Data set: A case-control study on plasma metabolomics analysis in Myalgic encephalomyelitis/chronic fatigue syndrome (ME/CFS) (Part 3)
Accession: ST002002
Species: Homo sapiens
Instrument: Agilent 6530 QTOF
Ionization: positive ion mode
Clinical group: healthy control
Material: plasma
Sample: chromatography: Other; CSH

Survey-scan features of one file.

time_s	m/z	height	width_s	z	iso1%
19	122.064	1.4e4	16	-	-
27	129.102	3.7e4	2	-	-
27	162.113	2.1e4	2	-	-
27	301.143	1.9e4	3	-	-
27	150.111	1.7e4	2	-	-
27	217.104	1.0e5	2	-	-
27	173.078	9.7e4	2	-	-
27	261.130	2.6e4	2	-	-
27	202.179	2.2e4	3	-	-
27	256.175	2.1e4	3	-	-
27	189.052	1.4e4	1	-	-
27	140.069	1.4e4	3	-	-
28	195.121	1.2e5	3	1	10
28	151.096	6.9e4	3	-	-
28	239.149	3.7e4	3	-	-
28	344.227	3.7e4	3	1	17
28	300.199	2.9e4	2	-	-
28	388.253	2.6e4	3	1	25
28	168.122	2.3e4	3	-	-
28	212.148	2.0e4	3	-	-
28	163.121	1.8e4	2	-	-
28	432.279	1.8e4	3	1	30
29	268.189	2.3e4	2	-	-
30	193.143	8.8e4	2	-	-
30	215.125	6.3e4	2	-	-
30	133.076	3.0e4	2	1	12
30	172.132	2.1e4	2	-	-
30	200.072	1.6e4	6	-	-
31	211.192	2.0e4	7	-	-
31	251.184	1.3e5	2	1	16
31	273.166	4.9e4	2	-	-
33	244.191	3.7e4	2	1	17
33	309.226	2.4e4	2	1	27
33	207.157	2.1e4	3	-	-
33	226.181	2.1e4	2	-	-
33	288.227	1.8e4	3	-	-
33	163.131	1.7e4	2	-	-
35	297.196	3.5e4	2	1	34
35	348.125	2.5e4	2	-	-
35	375.137	2.0e4	2	1	29
35	331.100	1.4e4	2	-	-
36	228.195	3.1e5	3	1	15
36	272.234	5.5e4	3	-	-
36	250.177	2.9e4	3	-	-
36	315.299	2.9e4	3	-	-
36	190.125	2.7e4	2	-	-
38	231.101	4.4e4	2	-	-
38	225.208	2.4e4	12	-	-
39	194.117	2.0e4	145	-	-
39	187.060	1.7e4	152	-	-
41	263.081	8.3e4	2	1	21
42	286.143	5.0e4	3	1	22
45	256.226	1.3e4	5	-	-
47	341.279	3.3e5	2	1	24
47	428.383	6.7e4	2	1	35
47	385.317	2.7e4	2	1	26
47	442.399	2.5e4	2	1	26
47	420.273	1.4e4	3	1	34
51	214.251	2.0e4	2	-	-
53	332.277	2.7e4	3	1	19
54	191.178	1.4e4	4	-	-
54	331.217	2.2e4	2	-	-
54	230.246	2.2e4	3	1	17
57	188.055	1.5e4	158	-	-
60	468.307	1.5e4	3	1	28
63	437.373	3.4e4	2	1	26
64	267.184	9.0e5	2	1	28
66	422.373	2.7e4	3	1	27
66	122.062	1.3e4	19	-	-
66	494.322	2.3e4	4	1	28
68	286.273	4.0e5	3	1	20
68	268.262	6.7e4	3	1	20
68	544.338	2.1e4	3	-	-
69	520.339	3.3e4	3	-	-
73	544.339	8.2e4	3	1	32
75	520.339	3.2e5	3	1	32
77	664.461	1.4e4	2	1	40
78	247.226	8.8e4	3	1	14
78	264.252	3.9e4	2	1	16
78	269.208	1.8e4	2	-	-
78	620.435	1.8e4	3	1	33
78	576.409	1.8e4	2	1	37
78	308.278	1.6e5	3	1	19
78	291.252	1.1e5	3	1	18
78	352.304	3.3e4	3	1	27
78	313.235	2.4e4	3	-	-
78	532.383	1.7e4	3	1	33
78	335.281	1.5e4	3	-	-
78	488.356	1.4e4	2	-	-
81	466.292	4.7e4	3	1	27
82	496.339	1.4e5	3	1	29
86	546.355	1.5e4	5	1	39
90	496.338	2.2e6	3	1	29
90	991.671	6.1e4	2	1	58
90	518.321	4.7e4	3	1	27
90	554.392	1.3e4	3	-	-
91	522.355	3.8e4	3	1	29
96	810.555	1.4e4	3	1	49
97	722.504	3.1e4	3	1	45
97	766.530	2.4e4	4	1	45
97	678.478	3.9e4	3	1	39
98	634.451	3.9e4	3	1	35
98	590.425	3.6e4	3	1	36
99	522.354	2.1e5	3	1	32
99	546.398	3.2e4	3	1	30
99	502.372	2.3e4	4	1	33
100	458.347	1.5e4	4	1	35
102	510.355	2.7e4	4	1	30
102	400.342	1.3e4	3	1	25
108	174.127	3.6e4	2	-	-
109	284.329	1.5e4	3	1	22
111	510.355	3.8e5	4	1	32
111	426.356	1.8e4	3	1	39
113	402.356	1.8e4	3	1	26
125	524.370	3.4e4	4	1	33
126	122.063	1.3e4	10	-	-
130	122.063	1.3e4	9	-	-
136	524.370	5.2e5	4	1	31
141	410.261	1.5e4	3	1	30
149	286.229	1.9e4	3	-	-
151	369.383	1.3e5	4	1	31
152	385.377	2.3e4	4	1	29
153	122.061	1.3e4	8	-	-
159	377.213	1.5e4	3	-	-
163	430.387	1.9e4	3	1	34
167	122.060	1.4e4	23	-	-
170	374.325	2.6e4	3	1	27
170	357.299	1.8e4	3	-	-
172	430.363	4.5e4	3	1	24
172	554.175	3.7e4	2	1	47
173	473.431	5.4e4	2	1	31
173	228.197	2.7e4	2	1	21
173	371.100	2.7e4	2	1	39
173	487.445	1.7e4	3	1	36
175	439.212	1.7e4	63	1	22
176	345.298	3.6e4	3	1	23
176	327.287	1.5e4	3	-	-
178	518.368	2.5e5	3	1	31
178	588.446	1.1e5	3	1	33
178	602.461	4.4e4	3	1	40
178	545.378	3.9e4	3	1	40
178	523.323	3.6e4	3	1	34
180	473.429	4.4e4	2	1	35
180	430.364	3.5e4	2	1	30
180	228.197	2.7e4	2	-	-
180	487.445	1.7e4	2	1	30
180	244.190	1.4e4	2	-	-
182	345.299	3.2e5	3	1	23
182	367.281	2.7e5	3	1	24
182	362.325	1.9e5	3	1	25
182	711.571	5.5e4	2	1	43
182	327.288	4.8e4	3	1	23
182	714.603	2.9e4	2	1	42
182	522.880	2.9e4	4	-	-
182	741.613	1.7e4	2	1	42
183	432.402	1.6e4	5	1	30
183	301.141	1.6e4	28	-	-
183	547.925	1.3e4	78	-	-
183	532.901	1.3e4	5	-	-
183	446.418	1.8e4	5	-	-
183	689.489	1.6e4	3	2	72
184	533.279	2.2e4	2	1	39
184	667.477	2.0e4	2	2	76
184	645.463	2.5e4	3	2	62
185	623.451	2.6e4	2	2	63
185	439.212	1.4e4	4	1	17
185	601.438	2.6e4	2	2	69
186	425.196	1.8e4	4	-	-
186	211.193	9.3e4	6	1	14
186	225.208	8.2e4	6	-	-
186	579.424	3.3e4	2	2	61
186	239.224	3.2e4	5	-	-
186	227.205	3.1e4	5	1	20
186	557.411	2.7e4	2	1	28
187	500.430	4.8e4	2	1	40
187	486.414	3.5e4	2	-	-
187	535.398	2.6e4	2	2	76
187	1052.765	1.3e4	2	1	51
188	513.385	2.0e4	2	2	52
188	284.294	3.7e4	2	1	18
188	491.373	1.6e4	2	2	46
188	1008.739	1.4e4	2	1	62
189	381.299	4.6e5	2	1	28
189	399.310	1.2e5	3	1	29
189	964.712	1.8e4	2	1	55
189	421.292	8.4e5	3	1	25
189	443.347	1.6e5	4	1	32
189	437.265	2.6e4	3	1	33
189	920.686	1.9e4	2	1	50
190	416.336	1.2e6	3	1	26
190	339.288	7.7e4	3	1	22
190	413.266	2.3e4	4	1	33
190	236.167	1.8e4	4	1	21
190	811.568	1.8e4	3	1	64
190	876.661	2.3e4	2	1	49
191	832.634	2.3e4	2	1	42
191	500.429	6.3e4	3	1	37
191	486.414	4.2e4	3	1	38
191	458.385	2.1e4	3	1	31
191	472.399	2.0e4	3	1	34
192	564.944	5.0e4	117	1	39
192	788.609	2.3e4	2	1	46
193	744.583	1.8e4	2	1	39
193	700.555	2.0e4	2	1	43
193	310.309	1.8e4	2	1	19
194	300.288	1.6e4	3	-	-
194	656.529	1.4e4	2	1	41
195	546.917	2.1e4	72	-	-
195	576.418	1.5e4	2	-	-
195	563.943	1.2e5	122	-	-
195	612.503	1.4e4	2	1	33
196	359.314	1.4e4	7	1	23
197	561.948	2.4e4	108	-	-
198	628.195	7.5e4	2	1	59
201	769.545	1.5e4	3	2	88
202	747.531	2.1e4	2	2	88
203	725.519	2.9e4	3	2	86
203	703.505	4.1e4	3	2	71
204	681.492	5.1e4	3	2	73
205	659.480	5.4e4	3	2	69
205	568.426	4.9e4	4	1	40
206	637.466	5.7e4	3	2	84
206	391.283	7.3e5	3	1	27
206	478.388	5.4e5	3	1	36
206	492.403	1.8e5	3	1	33
206	803.542	1.3e5	2	1	53
206	413.265	9.1e4	3	1	29
206	435.320	8.0e4	3	-	-
206	615.453	6.3e4	3	2	67
206	149.023	4.5e4	3	1	14
206	464.372	4.0e4	3	1	34
206	436.330	2.7e4	4	-	-
206	450.355	2.0e4	4	1	38
206	1212.872	1.5e4	2	1	69
207	1168.848	1.6e4	3	1	70
208	593.440	5.7e4	3	2	74
208	371.315	1.4e4	4	1	27
208	571.428	6.5e4	3	2	57
208	1124.822	2.1e4	3	1	66
208	482.281	1.3e4	3	-	-
209	549.923	6.7e4	4	1	22
209	549.414	5.9e4	3	1	26
209	338.340	3.2e4	3	1	24
209	1080.797	2.5e4	4	1	64
210	527.402	5.4e4	2	2	61
210	1036.770	2.6e4	3	1	69
211	505.388	4.8e4	3	2	54
211	992.742	3.1e4	3	1	61
212	948.718	4.0e4	3	1	54
212	483.375	2.9e4	3	2	57
213	904.691	4.0e4	3	1	57
214	225.208	1.1e5	29	-	-
215	860.664	4.6e4	3	1	49
216	816.640	3.7e4	3	1	51
216	239.224	4.0e4	26	1	16
216	425.197	2.0e4	13	-	-
217	227.205	4.0e4	26	1	14
217	772.614	3.8e4	3	1	45
218	439.212	1.6e4	13	-	-
219	728.588	3.1e4	3	1	44
219	368.424	5.5e4	4	1	30
219	312.325	1.4e4	3	-	-
220	624.446	2.5e4	3	1	43
220	684.561	3.0e4	3	1	37
221	366.263	3.1e4	90	1	28
221	413.266	1.8e4	4	1	30
221	338.341	2.5e5	3	1	25
221	675.675	1.7e5	2	1	51
221	382.378	1.4e5	3	1	29
221	702.213	1.1e5	3	1	68
221	360.323	7.5e4	2	1	23
222	640.534	2.2e4	3	1	38
222	439.460	1.9e4	4	1	31
222	425.445	1.5e4	4	-	-
224	471.104	1.1e5	3	1	30
224	596.509	1.9e4	3	1	35
224	475.101	1.4e4	3	-	-
226	552.482	1.5e4	3	1	42
228	506.420	1.4e4	17	-	-
231	419.315	1.4e4	17	1	37
234	568.426	1.4e4	6	1	50
240	241.221	1.9e4	62	-	-
242	366.371	1.9e4	3	1	34
244	226.211	1.9e4	62	-	-
245	439.212	2.3e4	30	-	-
246	239.224	4.8e4	62	-	-
248	776.232	6.7e4	3	1	74
248	425.196	2.9e4	32	1	18
251	675.542	1.3e5	4	1	42
251	227.205	4.5e4	62	-	-
254	439.377	7.7e4	5	1	33
256	701.558	1.9e5	5	1	48
256	474.414	1.9e5	4	1	30
256	935.750	1.5e5	3	1	58
256	558.508	9.4e4	6	1	38
256	544.492	7.2e4	5	1	36
256	479.374	6.0e4	4	1	28
256	257.210	5.2e4	4	1	17
256	501.425	5.1e4	5	1	46
256	457.387	3.2e4	4	1	30
256	530.476	2.7e4	5	1	38
257	516.460	2.3e4	6	1	33
263	754.536	3.2e4	4	1	49
264	225.208	1.3e5	64	-	-
267	689.558	7.1e4	4	1	42
268	830.568	2.9e4	5	1	64
268	730.537	8.2e4	4	1	43
269	253.239	1.3e4	95	-	-
269	122.058	1.3e4	13	-	-
270	618.511	1.7e4	5	1	43
270	531.407	1.6e4	4	1	33
274	806.568	3.1e5	5	1	53
274	780.553	2.3e5	5	1	51
276	808.574	4.9e4	5	1	21
276	850.250	5.2e4	4	1	80
277	212.196	2.1e4	64	-	-
278	756.553	1.4e5	16	1	49
280	512.502	2.7e4	11	-	-
280	782.569	6.0e5	5	1	48
280	768.553	4.2e4	5	1	50
280	804.549	1.7e4	5	1	49
285	1485.129	1.8e4	3	1	95
286	1406.137	4.0e4	4	1	84
286	744.552	1.0e5	6	1	47
286	725.556	7.2e4	5	1	47
287	1509.130	8.6e4	3	1	87
287	376.393	2.3e4	2	1	27
288	703.572	2.1e6	6	1	46
288	862.623	5.1e4	3	1	60
288	522.879	2.4e4	10	-	-
288	577.518	1.9e4	3	1	42
288	1588.126	1.7e4	5	1	102
288	904.589	4.0e4	5	1	63
289	627.533	2.2e5	5	1	46
289	1612.125	1.8e5	4	1	106
289	887.561	1.0e5	5	1	54
289	828.549	9.0e4	4	1	53
289	806.567	3.9e6	4	1	55
289	764.557	1.9e4	5	1	55
289	886.511	1.3e4	4	-	-
289	1693.118	1.3e4	4	1	110
291	770.568	6.0e4	6	1	51
291	909.545	2.7e4	4	1	50
291	790.572	1.3e4	5	1	56
292	832.584	3.9e5	4	1	54
292	369.350	2.5e5	4	1	30
292	706.540	2.0e5	4	1	44
292	776.579	3.4e4	4	1	50
292	729.590	7.4e5	4	1	47
292	794.571	2.8e4	5	1	53
292	792.587	2.3e4	4	1	51
292	751.571	1.5e4	5	1	63
293	858.598	2.6e4	4	1	56
293	211.193	1.4e5	8	-	-
293	603.534	1.2e5	3	1	45
293	863.565	3.3e4	3	1	49
293	766.569	1.9e4	7	1	55
294	213.190	4.8e4	8	1	14
294	425.196	1.9e4	7	-	-
294	439.212	1.4e4	7	-	-
296	840.619	1.3e4	7	1	67
296	862.511	1.4e4	6	-	-
297	732.554	3.0e5	6	1	46
297	1514.112	5.7e4	4	1	95
297	764.524	5.1e4	5	1	45
297	1628.098	3.8e4	5	1	101
298	804.551	2.3e5	5	1	53
298	1546.080	1.5e4	4	1	97
298	782.568	6.9e6	5	1	55
298	1564.128	7.4e5	4	1	98
298	1586.109	5.4e4	4	1	102
298	805.052	1.3e4	4	-	-
299	705.590	8.8e4	5	1	49
300	1590.141	1.5e5	3	1	100
300	812.552	2.3e4	7	1	59
301	808.583	1.2e6	6	1	53
301	830.565	3.7e4	5	1	50
301	1617.157	2.2e4	4	1	54
301	1604.099	1.5e4	2	1	108
301	1540.126	2.7e5	4	1	92
301	1562.110	2.0e4	3	1	100
302	1567.141	2.0e5	8	-	-
302	536.165	5.1e4	4	-	-
302	790.569	3.2e4	5	1	57
302	537.165	3.0e4	4	-	-
303	780.551	2.9e5	6	1	50
303	538.162	1.8e4	4	1	38
303	1538.109	9.0e4	5	-	-
304	758.568	1.0e7	5	1	57
304	1516.127	1.4e6	5	1	94
304	629.549	1.4e4	5	-	-
305	1539.113	9.5e4	5	-	-
305	1475.148	2.0e4	5	1	90
305	1538.610	1.5e4	5	-	-
305	1159.330	1.3e4	5	2	163
305	717.590	2.0e5	5	1	48
305	1580.100	3.6e4	6	1	90
306	834.599	4.8e4	15	1	56
307	1542.143	2.4e5	4	1	95
307	740.524	4.7e4	5	1	48
